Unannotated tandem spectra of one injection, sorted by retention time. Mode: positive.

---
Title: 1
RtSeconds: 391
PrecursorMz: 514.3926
masses: [505.8615, 512.4144, 506.3582, 506.8539, 508.3407, 508.8383, 512.3168, 414.7612, 133.0838, 417.2350]
heights: [100, 52, 46, 43, 43, 25, 23, 22, 19, 19]

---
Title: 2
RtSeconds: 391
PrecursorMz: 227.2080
masses: [191.1794, 135.1172, 209.1895, 121.1015, 149.1323, 109.1011, 153.1287, 125.0964, 95.0852, 139.1118]
heights: [100, 64, 50, 37, 32, 28, 27, 26, 23, 21]

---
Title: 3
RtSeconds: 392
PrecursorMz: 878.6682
masses: [861.6193, 862.6213, 265.1605, 133.0883, 117.0903, 876.6289, 522.7437, 520.7634, 453.2166, 573.3498]
heights: [100, 64, 41, 40, 28, 22, 20, 19, 18, 18]

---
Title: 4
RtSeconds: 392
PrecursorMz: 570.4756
masses: [553.4286, 371.2264, 568.4415, 133.0859, 554.4360, 315.2944, 221.1380, 271.2631, 265.1632, 551.4227]
heights: [100, 39, 35, 27, 25, 18, 17, 11, 10, 10]

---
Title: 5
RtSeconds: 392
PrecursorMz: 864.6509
masses: [847.5963, 861.6190, 177.1113, 848.6146, 265.1643, 133.0878, 117.0924, 353.2192, 503.3199, 862.6207]
heights: [100, 96, 73, 73, 61, 58, 55, 47, 47, 45]

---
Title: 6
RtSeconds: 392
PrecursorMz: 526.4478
masses: [509.4037, 327.2013, 510.4103, 177.1130, 133.0855, 221.1377, 507.3892, 328.2032, 524.4131, 508.3871]
heights: [100, 54, 37, 25, 20, 20, 19, 18, 18, 15]

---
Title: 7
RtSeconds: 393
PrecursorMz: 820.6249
masses: [803.5720, 177.1115, 133.0862, 221.1413, 301.2758, 817.5916, 818.5951, 817.5171, 257.2458, 804.5786]
heights: [100, 99, 77, 63, 62, 47, 42, 40, 39, 39]

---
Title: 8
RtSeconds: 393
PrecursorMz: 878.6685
masses: [861.6121, 862.5996, 133.0856, 315.2921, 117.0934, 309.1855, 353.2166, 177.1098, 217.0694, 141.0716]
heights: [100, 87, 79, 60, 59, 54, 51, 46, 46, 40]

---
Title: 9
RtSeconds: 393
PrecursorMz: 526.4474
masses: [509.4044, 510.4064, 327.2014, 133.0859, 177.1127, 507.3878, 524.4147, 221.1375, 508.3972, 315.2893]
heights: [100, 52, 46, 31, 23, 12, 12, 11, 10, 8]

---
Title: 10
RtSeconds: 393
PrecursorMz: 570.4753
masses: [553.4302, 371.2274, 554.4347, 568.4417, 265.1627, 177.1116, 221.1370, 133.0859, 372.2318, 199.1248]
heights: [100, 34, 34, 21, 14, 14, 14, 13, 13, 11]

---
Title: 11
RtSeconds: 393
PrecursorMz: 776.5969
masses: [759.5477, 760.5497, 133.0857, 773.5623, 177.1099, 221.1359, 774.5602, 315.2858, 397.2457, 301.2770]
heights: [100, 68, 66, 63, 47, 36, 32, 31, 22, 22]

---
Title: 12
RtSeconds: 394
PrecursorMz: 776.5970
masses: [759.5483, 760.5515, 773.5588, 133.0852, 774.5590, 177.1117, 353.2165, 265.1631, 221.1370, 591.3637]
heights: [100, 54, 52, 39, 37, 37, 25, 25, 21, 21]

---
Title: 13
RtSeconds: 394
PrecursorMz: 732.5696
masses: [715.5251, 729.5356, 716.5289, 177.1121, 730.5436, 133.0869, 315.2909, 265.1613, 353.2256, 257.2431]
heights: [100, 52, 27, 27, 26, 25, 22, 20, 20, 17]

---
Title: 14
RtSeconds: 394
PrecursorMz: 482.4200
masses: [465.3774, 283.1752, 466.3839, 177.1108, 133.0855, 463.3599, 450.2870, 284.1760, 221.1340, 459.2731]
heights: [100, 64, 31, 19, 17, 11, 11, 10, 10, 6]

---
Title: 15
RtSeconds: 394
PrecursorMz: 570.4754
masses: [553.4294, 554.4351, 133.0858, 177.1122, 371.2283, 221.1391, 568.4474, 265.1615, 327.2029, 551.4159]
heights: [100, 31, 30, 23, 22, 14, 10, 8, 7, 6]

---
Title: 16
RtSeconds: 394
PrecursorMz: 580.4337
masses: [571.9020, 572.4012, 133.0864, 577.4166, 574.3823, 177.1123, 144.0790, 572.9009, 365.1298, 124.0780]
heights: [100, 82, 75, 57, 50, 31, 23, 23, 22, 20]

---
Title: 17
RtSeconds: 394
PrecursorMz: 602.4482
masses: [365.1349, 133.0876, 261.1103, 366.1337, 594.4132, 146.0915, 593.9144, 594.9243, 223.0927, 177.1142]
heights: [100, 29, 28, 24, 23, 20, 19, 18, 15, 15]

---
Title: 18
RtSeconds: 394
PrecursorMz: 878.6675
masses: [861.6152, 862.6109, 177.1137, 133.0854, 667.8204, 95.0505, 876.5132, 129.0581, 646.3008, 668.3588]
heights: [100, 49, 45, 44, 38, 32, 32, 30, 28, 28]

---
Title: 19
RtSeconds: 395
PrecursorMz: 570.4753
masses: [553.4290, 371.2272, 554.4335, 133.0882, 177.1116, 315.2896, 221.1386, 265.1666, 372.2287, 327.1945]
heights: [100, 33, 31, 20, 19, 17, 16, 10, 8, 8]

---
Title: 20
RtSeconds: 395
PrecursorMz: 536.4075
masses: [527.8743, 528.3781, 133.0850, 530.3564, 528.8782, 530.8530, 531.3494, 436.7688, 437.2829, 315.2910]
heights: [100, 79, 48, 40, 35, 22, 20, 20, 18, 12]

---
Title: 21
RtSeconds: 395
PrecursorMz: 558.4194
masses: [549.8872, 550.3881, 552.3672, 133.0881, 177.1115, 556.4374, 552.8677, 333.1823, 375.1966, 550.8879]
heights: [100, 59, 38, 37, 34, 27, 22, 18, 16, 14]

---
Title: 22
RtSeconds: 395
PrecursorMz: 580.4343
masses: [571.8967, 572.3991, 133.0843, 177.1121, 577.4198, 361.1217, 365.1298, 578.4111, 480.8007, 577.3071]
heights: [100, 82, 35, 31, 30, 22, 22, 20, 18, 18]

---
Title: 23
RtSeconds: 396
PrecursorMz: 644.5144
masses: [627.4685, 133.0856, 641.4807, 177.1118, 628.4730, 257.2463, 221.1353, 642.4868, 459.2757, 309.1889]
heights: [100, 41, 32, 30, 29, 23, 20, 18, 16, 12]

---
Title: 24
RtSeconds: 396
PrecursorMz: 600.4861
masses: [583.4414, 584.4459, 415.2513, 177.1124, 133.0861, 257.2462, 301.2741, 221.1371, 597.4608, 598.4590]
heights: [100, 25, 25, 16, 16, 15, 12, 11, 9, 9]

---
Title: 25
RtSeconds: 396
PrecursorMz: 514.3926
masses: [505.8612, 506.3653, 508.3418, 508.8409, 133.0875, 414.7619, 506.8667, 512.4124, 507.3616, 333.1851]
heights: [100, 88, 43, 26, 26, 24, 22, 17, 11, 10]

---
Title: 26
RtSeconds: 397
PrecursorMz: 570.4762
masses: [553.4302, 554.4332, 371.2281, 133.0859, 177.1110, 315.2854, 221.1376, 271.2643, 555.4393, 265.1636]
heights: [100, 33, 26, 17, 12, 10, 10, 8, 7, 7]

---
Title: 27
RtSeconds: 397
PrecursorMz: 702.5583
masses: [685.5082, 686.5128, 133.0850, 503.3002, 365.1395, 177.1113, 315.2878, 605.4183, 105.0331, 221.1393]
heights: [100, 31, 26, 20, 19, 15, 14, 13, 10, 9]

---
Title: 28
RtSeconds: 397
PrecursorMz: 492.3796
masses: [483.8505, 486.3251, 484.3499, 484.8484, 486.8296, 392.7469, 133.0841, 384.2374, 393.2504, 177.1116]
heights: [100, 50, 43, 32, 23, 23, 18, 14, 12, 9]

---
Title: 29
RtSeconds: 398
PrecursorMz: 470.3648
masses: [461.8361, 462.3389, 464.3152, 373.2127, 370.7355, 464.8143, 362.2223, 468.3877, 462.8400, 133.0859]
heights: [100, 50, 28, 22, 20, 19, 19, 16, 11, 10]

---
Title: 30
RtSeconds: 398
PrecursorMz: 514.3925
masses: [512.4149, 495.3887, 505.8624, 508.3387, 506.3632, 496.3943, 133.0864, 414.7578, 177.1118, 506.8663]
heights: [100, 40, 14, 11, 10, 9, 8, 6, 6, 6]

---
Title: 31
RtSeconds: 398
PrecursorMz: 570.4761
masses: [553.4299, 371.2287, 554.4332, 133.0860, 177.1122, 372.2297, 221.1388, 315.2906, 555.4349, 271.2633]
heights: [100, 33, 30, 17, 16, 10, 10, 10, 8, 7]

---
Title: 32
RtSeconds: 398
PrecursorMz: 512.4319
masses: [495.3898, 496.3922, 327.2007, 133.0859, 177.1124, 301.2731, 257.2480, 509.4047, 221.1406, 497.3970]
heights: [100, 30, 24, 22, 20, 16, 12, 10, 9, 8]

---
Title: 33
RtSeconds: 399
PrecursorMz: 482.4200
masses: [465.3784, 283.1758, 466.3815, 177.1119, 133.0864, 221.1368, 284.1778, 467.3852, 271.2624, 239.1458]
heights: [100, 44, 34, 20, 20, 15, 8, 6, 5, 5]

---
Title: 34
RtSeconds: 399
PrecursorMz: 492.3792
masses: [483.8488, 484.3491, 486.3259, 392.7482, 133.0839, 486.8279, 489.3653, 484.8524, 221.1332, 384.2334]
heights: [100, 60, 53, 33, 32, 29, 28, 20, 15, 12]

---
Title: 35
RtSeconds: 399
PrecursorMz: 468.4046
masses: [451.3631, 283.1747, 133.0855, 177.1112, 452.3656, 257.2465, 221.1377, 301.2736, 370.7341, 461.8336]
heights: [100, 27, 26, 20, 19, 13, 9, 9, 9, 8]

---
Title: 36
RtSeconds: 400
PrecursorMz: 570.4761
masses: [553.4319, 371.2267, 554.4329, 133.0851, 315.2882, 221.1395, 177.1120, 271.2621, 555.4373, 265.1649]
heights: [100, 36, 33, 17, 14, 12, 11, 10, 9, 6]

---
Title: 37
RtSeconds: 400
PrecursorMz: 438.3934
masses: [421.3513, 239.1495, 422.3555, 133.0855, 177.1118, 221.1373, 240.1555, 423.3606, 315.2938, 151.0965]
heights: [100, 69, 36, 33, 20, 9, 8, 6, 5, 4]

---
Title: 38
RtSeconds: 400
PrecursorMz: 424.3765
masses: [407.3354, 239.1488, 133.0849, 408.3401, 177.1106, 257.2462, 258.2437, 221.1369, 240.1535, 301.2798]
heights: [100, 53, 44, 25, 22, 9, 8, 8, 7, 7]

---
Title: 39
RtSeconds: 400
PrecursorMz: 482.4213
masses: [465.3781, 283.1753, 466.3815, 133.0855, 177.1117, 284.1779, 467.3825, 271.2632, 221.1374, 315.2859]
heights: [100, 41, 23, 16, 10, 9, 6, 6, 5, 4]

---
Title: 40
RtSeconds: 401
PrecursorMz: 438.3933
masses: [421.3518, 239.1485, 133.0861, 422.3530, 177.1123, 240.1514, 423.3557, 377.3253, 155.0977, 195.1208]
heights: [100, 66, 24, 21, 20, 9, 7, 4, 4, 4]

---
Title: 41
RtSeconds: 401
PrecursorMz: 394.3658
masses: [377.3258, 195.1224, 378.3296, 133.0853, 177.1109, 196.1232, 151.0939, 183.2112, 221.1396, 315.2886]
heights: [100, 99, 25, 21, 16, 12, 7, 7, 5, 5]

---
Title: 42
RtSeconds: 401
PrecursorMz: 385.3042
masses: [133.0881, 221.1352, 163.0280, 233.0707, 177.1121, 346.2590, 145.0166, 144.0748, 362.2571, 124.0764]
heights: [100, 93, 88, 81, 71, 71, 69, 67, 67, 64]

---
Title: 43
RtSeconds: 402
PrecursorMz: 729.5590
masses: [177.1105, 133.0848, 547.3309, 265.1627, 315.2897, 221.1386, 309.1893, 227.2394, 397.2368, 271.2634]
heights: [100, 99, 67, 52, 50, 45, 42, 37, 33, 32]

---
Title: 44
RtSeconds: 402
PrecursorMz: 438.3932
masses: [421.3519, 239.1498, 422.3570, 133.0862, 177.1109, 240.1532, 221.1382, 183.2092, 271.2600, 195.1240]
heights: [100, 69, 26, 18, 17, 13, 9, 6, 6, 5]

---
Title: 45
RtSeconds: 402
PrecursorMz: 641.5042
masses: [133.0863, 459.2783, 177.1131, 325.1975, 337.1050, 315.2894, 221.1379, 353.2146, 265.1646, 309.1886]
heights: [100, 88, 86, 57, 54, 46, 43, 34, 31, 31]

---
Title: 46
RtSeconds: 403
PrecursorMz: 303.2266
masses: [145.0859, 201.1483, 146.0905, 173.0790, 202.1555, 89.0239, 117.0187, 99.0070, 113.0294, 195.0755]
heights: [100, 25, 19, 8, 7, 7, 6, 6, 4, 4]

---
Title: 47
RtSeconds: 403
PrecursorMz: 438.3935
masses: [421.3519, 239.1497, 422.3560, 133.0861, 177.1121, 240.1505, 195.1219, 183.2122, 423.3605, 271.2601]
heights: [100, 97, 31, 26, 17, 15, 8, 6, 6, 6]

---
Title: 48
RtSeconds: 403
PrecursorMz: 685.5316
masses: [177.1114, 133.0859, 503.3085, 221.1389, 309.1898, 265.1682, 315.2890, 271.2635, 504.3077, 183.2115]
heights: [100, 61, 54, 51, 50, 44, 40, 31, 31, 30]

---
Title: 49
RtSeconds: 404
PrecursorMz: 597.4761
masses: [133.0864, 415.2543, 177.1122, 221.1364, 315.2888, 265.1639, 416.2571, 271.2611, 309.1911, 183.2109]
heights: [100, 74, 47, 41, 26, 24, 21, 19, 16, 13]

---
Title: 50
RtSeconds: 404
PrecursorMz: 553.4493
masses: [371.2278, 133.0859, 177.1124, 315.2856, 221.1377, 183.2097, 372.2299, 227.2358, 271.2625, 283.1734]
heights: [100, 83, 64, 38, 36, 27, 17, 15, 15, 12]

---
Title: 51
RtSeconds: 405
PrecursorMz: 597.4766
masses: [133.0858, 415.2503, 177.1119, 221.1382, 265.1641, 315.2875, 416.2590, 553.4277, 271.2654, 183.2133]
heights: [100, 96, 76, 70, 41, 38, 34, 27, 26, 20]

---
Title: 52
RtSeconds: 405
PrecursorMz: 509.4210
masses: [327.2013, 133.0862, 177.1117, 328.2043, 183.2098, 283.1750, 221.1359, 239.1475, 315.2868, 134.0905]
heights: [100, 88, 37, 22, 22, 21, 18, 11, 10, 8]

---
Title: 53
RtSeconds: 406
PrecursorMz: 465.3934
masses: [283.1752, 133.0862, 177.1125, 284.1787, 239.1489, 221.1396, 183.2088, 134.0883, 178.1134, 127.1489]
heights: [100, 57, 29, 17, 11, 9, 9, 6, 6, 5]

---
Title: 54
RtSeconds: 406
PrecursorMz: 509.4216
masses: [327.2007, 133.0862, 177.1126, 315.2893, 221.1381, 183.2130, 328.2044, 271.2641, 283.1786, 227.2370]
heights: [100, 56, 40, 17, 15, 15, 15, 8, 7, 6]

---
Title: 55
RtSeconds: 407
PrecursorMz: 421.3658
masses: [239.1489, 133.0870, 240.1529, 177.1122, 134.0896, 183.2099, 127.1473, 227.2340, 113.1327, 151.0988]
heights: [100, 37, 22, 16, 9, 7, 6, 5, 4, 4]

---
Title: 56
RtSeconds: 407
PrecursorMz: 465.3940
masses: [283.1749, 133.0858, 177.1126, 195.1234, 284.1779, 221.1360, 117.0924, 183.2120, 316.2892, 285.1733]
heights: [100, 51, 36, 20, 14, 13, 9, 9, 6, 6]

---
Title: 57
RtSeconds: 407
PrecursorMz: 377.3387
masses: [195.1224, 133.0861, 177.1132, 196.1245, 141.1685, 127.1484, 151.0974, 113.1338, 183.2088, 350.2033]
heights: [100, 31, 13, 10, 7, 7, 6, 6, 4, 3]

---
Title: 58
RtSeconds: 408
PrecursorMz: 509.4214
masses: [327.2022, 133.0857, 177.1117, 221.1366, 328.2042, 239.1470, 283.1745, 183.2105, 315.2910, 271.2631]
heights: [100, 64, 45, 36, 25, 21, 20, 19, 15, 13]

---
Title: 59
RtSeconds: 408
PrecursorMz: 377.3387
masses: [195.1229, 133.0858, 151.0946, 177.1100, 196.1261, 183.2085, 111.1188, 134.0854, 141.1648, 337.0927]
heights: [100, 48, 17, 14, 11, 9, 6, 5, 5, 5]

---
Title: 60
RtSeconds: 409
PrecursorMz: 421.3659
masses: [239.1496, 133.0863, 240.1529, 177.1106, 221.1381, 141.1622, 195.1227, 183.2099, 127.1505, 113.1316]
heights: [100, 54, 21, 16, 14, 11, 10, 9, 5, 5]

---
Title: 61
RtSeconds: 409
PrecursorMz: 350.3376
masses: [151.0965, 333.3010, 133.0859, 334.3015, 127.1484, 141.1625, 152.1007, 114.1398, 230.1535, 331.2878]
heights: [100, 24, 16, 10, 5, 4, 4, 3, 3, 3]

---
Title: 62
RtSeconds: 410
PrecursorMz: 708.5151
masses: [365.1363, 705.5439, 366.1400, 704.5458, 367.1402, 385.1730, 571.9531, 706.3104, 534.9016, 687.5085]
heights: [100, 19, 18, 14, 14, 7, 7, 6, 5, 5]

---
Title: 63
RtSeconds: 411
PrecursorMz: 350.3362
masses: [151.0964, 333.2992, 152.1008, 334.3036, 153.1024, 183.2094, 133.0871, 127.1474, 141.1646, 184.2182]
heights: [100, 34, 12, 10, 10, 8, 7, 6, 5, 5]

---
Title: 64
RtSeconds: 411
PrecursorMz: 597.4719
masses: [415.2536, 133.0848, 177.1104, 221.1401, 315.2890, 265.1658, 183.2128, 271.2630, 327.2009, 117.0896]
heights: [100, 80, 53, 46, 42, 36, 28, 26, 21, 17]

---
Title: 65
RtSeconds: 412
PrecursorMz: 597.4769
masses: [415.2558, 133.0858, 177.1110, 221.1381, 315.2885, 183.2103, 416.2571, 265.1611, 371.2287, 539.1547]
heights: [100, 80, 67, 54, 46, 37, 29, 26, 22, 18]

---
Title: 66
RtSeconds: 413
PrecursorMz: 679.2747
masses: [365.1355, 337.1066, 366.1389, 677.4768, 338.1050, 227.1259, 619.4204, 483.3691, 339.1101, 368.1495]
heights: [100, 83, 32, 26, 19, 9, 8, 7, 7, 7]

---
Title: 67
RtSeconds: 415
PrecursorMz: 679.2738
masses: [365.1335, 337.1038, 366.1369, 338.1073, 677.4794, 339.1041, 163.0789, 367.1381, 366.7519, 599.3017]
heights: [100, 53, 23, 15, 15, 8, 7, 5, 5, 5]

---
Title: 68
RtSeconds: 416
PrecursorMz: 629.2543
masses: [164.0783, 337.1017, 261.1144, 175.1328, 611.4500, 271.0881, 409.1266, 415.2627, 428.3919, 477.2921]
heights: [100, 78, 67, 59, 57, 54, 54, 54, 54, 54]

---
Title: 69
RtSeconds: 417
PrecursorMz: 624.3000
masses: [163.0745, 221.1151, 337.1015, 369.1259, 105.0334, 427.1709, 621.4458, 164.0803, 365.1352, 427.3542]
heights: [100, 30, 25, 23, 20, 16, 16, 15, 14, 14]

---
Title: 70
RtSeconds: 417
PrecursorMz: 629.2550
masses: [163.0736, 312.2585, 611.4758, 255.2341, 337.1049, 194.0549, 133.0862, 221.1367, 183.2331, 339.1219]
heights: [100, 98, 90, 81, 76, 73, 68, 68, 63, 61]

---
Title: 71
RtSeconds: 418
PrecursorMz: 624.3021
masses: [163.0753, 369.1296, 105.0338, 337.1032, 620.4485, 164.0815, 221.1180, 427.1713, 621.4536, 445.3825]
heights: [100, 36, 28, 27, 18, 16, 16, 12, 12, 10]

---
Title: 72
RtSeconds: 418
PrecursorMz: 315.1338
masses: [149.0601, 105.0339, 150.0633, 292.1634, 280.2392, 106.0390, 163.0815, 203.1048, 218.1545, 98.9750]
heights: [100, 36, 20, 11, 10, 8, 8, 8, 8, 7]

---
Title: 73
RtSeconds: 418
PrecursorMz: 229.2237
masses: [117.0924, 103.0754, 149.0616, 173.1486, 105.0319, 159.1393, 131.1083, 145.1217, 187.1681, 109.1021]
heights: [100, 81, 73, 72, 51, 50, 46, 46, 45, 40]

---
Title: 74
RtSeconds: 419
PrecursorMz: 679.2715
masses: [365.1363, 337.1050, 676.4868, 366.1404, 669.4421, 133.0849, 677.4532, 367.1398, 338.1105, 117.0902]
heights: [100, 61, 19, 16, 9, 8, 8, 8, 7, 7]

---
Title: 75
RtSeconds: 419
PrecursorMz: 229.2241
masses: [103.0748, 117.0917, 123.1149, 109.1005, 131.1115, 139.1119, 149.0596, 105.0352, 145.1208, 107.0846]
heights: [100, 45, 41, 39, 32, 28, 26, 25, 25, 23]

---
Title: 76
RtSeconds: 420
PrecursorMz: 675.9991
masses: [365.1356, 337.1034, 366.1416, 133.0853, 338.1071, 177.1114, 669.9440, 117.0902, 666.9588, 163.0736]
heights: [100, 64, 16, 13, 13, 7, 5, 5, 4, 3]

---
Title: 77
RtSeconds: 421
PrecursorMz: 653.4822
masses: [337.1041, 338.1068, 365.1357, 133.0865, 644.9498, 340.1186, 645.4424, 311.2581, 329.3110, 333.1855]
heights: [100, 30, 7, 6, 5, 5, 4, 4, 4, 3]

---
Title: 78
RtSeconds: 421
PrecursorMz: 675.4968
masses: [365.1349, 337.1046, 366.1390, 338.1073, 359.2283, 163.0725, 149.0600, 313.2562, 339.2830, 221.1396]
heights: [100, 64, 12, 8, 7, 6, 6, 4, 4, 4]

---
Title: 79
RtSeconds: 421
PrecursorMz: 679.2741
masses: [365.1360, 337.1060, 338.1088, 366.1376, 675.4760, 133.0849, 669.4330, 669.9404, 675.9726, 137.0992]
heights: [100, 59, 21, 20, 7, 7, 6, 6, 6, 5]

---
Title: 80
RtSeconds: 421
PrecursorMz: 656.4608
masses: [653.4604, 653.9631, 654.4664, 365.1340, 133.0853, 625.8754, 644.9495, 421.2444, 291.2260, 339.1086]
heights: [100, 77, 42, 16, 13, 9, 9, 9, 8, 7]

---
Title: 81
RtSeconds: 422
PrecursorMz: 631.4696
masses: [629.2358, 261.1094, 409.1230, 507.1957, 337.1084, 622.9336, 623.4388, 133.0845, 339.1137, 117.0920]
heights: [100, 26, 22, 14, 13, 11, 10, 9, 7, 7]

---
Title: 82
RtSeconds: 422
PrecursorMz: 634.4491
masses: [631.4470, 631.9493, 632.4523, 623.4385, 632.9477, 337.1058, 133.0854, 625.9117, 622.9318, 623.9395]
heights: [100, 88, 50, 16, 15, 12, 12, 11, 10, 9]

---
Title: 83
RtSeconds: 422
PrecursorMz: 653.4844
masses: [337.1040, 338.1060, 365.1369, 339.1127, 651.3885, 163.0688, 633.3945, 295.2507, 617.0671, 149.0600]
heights: [100, 21, 11, 10, 5, 5, 4, 4, 4, 3]

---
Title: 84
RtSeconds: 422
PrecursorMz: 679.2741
masses: [365.1367, 337.1042, 366.1364, 338.1050, 677.3563, 557.3959, 677.4698, 144.0868, 365.1941, 367.1422]
heights: [100, 49, 29, 18, 8, 5, 5, 5, 4, 4]

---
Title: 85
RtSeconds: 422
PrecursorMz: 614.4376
masses: [612.4155, 611.9127, 612.9156, 333.1906, 611.4456, 285.2803, 531.3849, 603.3929, 377.2096, 603.9023]
heights: [100, 94, 32, 10, 9, 8, 8, 7, 7, 6]

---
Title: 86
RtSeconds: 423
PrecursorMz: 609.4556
masses: [600.9241, 531.3832, 133.0863, 395.3671, 177.1119, 163.0746, 601.4301, 221.1166, 365.1385, 396.3754]
heights: [100, 70, 57, 54, 43, 40, 33, 31, 29, 21]

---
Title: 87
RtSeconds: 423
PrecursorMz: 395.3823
masses: [195.1229, 377.3263, 145.1025, 173.1310, 105.0692, 177.1094, 133.0871, 241.1979, 247.2439, 378.3297]
heights: [100, 79, 25, 22, 21, 18, 17, 17, 14, 13]

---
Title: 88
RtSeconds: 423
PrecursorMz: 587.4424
masses: [578.9091, 579.4130, 133.0857, 579.9088, 581.3893, 333.1886, 177.1151, 329.3039, 581.8959, 365.1377]
heights: [100, 95, 67, 38, 29, 28, 23, 21, 21, 18]

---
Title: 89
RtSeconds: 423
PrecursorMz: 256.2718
masses: [163.0768, 111.1165, 208.2261, 203.0793, 134.8201, 215.1371, 235.0298, 195.2117, 205.1929, 207.1458]
heights: [100, 45, 43, 42, 40, 38, 38, 35, 35, 35]

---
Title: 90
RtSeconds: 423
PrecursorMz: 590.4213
masses: [587.4235, 587.9251, 588.4245, 579.4081, 578.9079, 581.3891, 133.0842, 144.0748, 177.1128, 580.4164]
heights: [100, 79, 42, 26, 23, 23, 19, 9, 9, 9]

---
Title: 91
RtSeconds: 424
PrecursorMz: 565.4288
masses: [556.8960, 557.3998, 133.0858, 559.3679, 177.1117, 557.8968, 461.2572, 558.4066, 289.1517, 400.2746]
heights: [100, 73, 47, 46, 35, 31, 22, 17, 14, 14]

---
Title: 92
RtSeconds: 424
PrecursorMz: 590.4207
masses: [587.9243, 587.4227, 588.4244, 133.0861, 578.9055, 581.3887, 579.4158, 177.1158, 221.1347, 265.1646]
heights: [100, 86, 74, 36, 31, 27, 16, 12, 11, 10]

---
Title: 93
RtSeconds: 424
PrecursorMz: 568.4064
masses: [565.9100, 565.4084, 566.4147, 557.3983, 556.8958, 133.0868, 559.3760, 557.9017, 221.1411, 559.8824]
heights: [100, 75, 38, 23, 19, 16, 15, 11, 7, 7]

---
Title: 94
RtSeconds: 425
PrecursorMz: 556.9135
masses: [133.0858, 548.3821, 329.2949, 459.2770, 553.8594, 177.1095, 239.1599, 349.7693, 554.8573, 327.7640]
heights: [100, 78, 75, 75, 71, 66, 63, 61, 54, 53]

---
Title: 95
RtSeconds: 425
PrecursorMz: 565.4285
masses: [556.8958, 557.3958, 559.3772, 133.0855, 177.1111, 559.8734, 557.8927, 261.1101, 307.2810, 558.3960]
heights: [100, 70, 48, 35, 18, 16, 16, 15, 14, 13]

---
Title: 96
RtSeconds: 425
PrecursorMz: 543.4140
masses: [534.8819, 535.3831, 537.8612, 537.3619, 133.0879, 535.8852, 276.1532, 377.2115, 436.7874, 536.3948]
heights: [100, 77, 36, 30, 23, 19, 13, 10, 10, 9]

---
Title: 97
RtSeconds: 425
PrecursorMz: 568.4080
masses: [565.4105, 565.9130, 566.4114, 556.8927, 177.1128, 559.8744, 557.4028, 559.3704, 557.8998, 133.0850]
heights: [100, 85, 49, 39, 22, 21, 20, 16, 10, 9]

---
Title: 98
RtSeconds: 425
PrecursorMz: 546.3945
masses: [543.8992, 543.3943, 544.3984, 534.8860, 537.3602, 535.3852, 133.0859, 537.8662, 337.1040, 535.8856]
heights: [100, 71, 50, 50, 38, 31, 20, 18, 15, 13]

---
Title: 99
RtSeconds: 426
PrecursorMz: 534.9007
masses: [428.2593, 285.2748, 133.0861, 526.8719, 436.7759, 523.8348, 439.2574, 526.3671, 102.0649, 365.1351]
heights: [100, 89, 82, 76, 65, 63, 58, 58, 46, 43]

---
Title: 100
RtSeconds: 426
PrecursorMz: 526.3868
masses: [523.8574, 524.3609, 524.8680, 133.0871, 515.3428, 177.1116, 515.8502, 523.3299, 516.3462, 428.2637]
heights: [100, 62, 21, 18, 13, 11, 11, 9, 9, 9]

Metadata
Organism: Homo sapiens
MS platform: maXis
Preparation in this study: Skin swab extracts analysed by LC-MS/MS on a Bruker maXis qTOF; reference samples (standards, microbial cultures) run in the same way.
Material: skin swab
Title: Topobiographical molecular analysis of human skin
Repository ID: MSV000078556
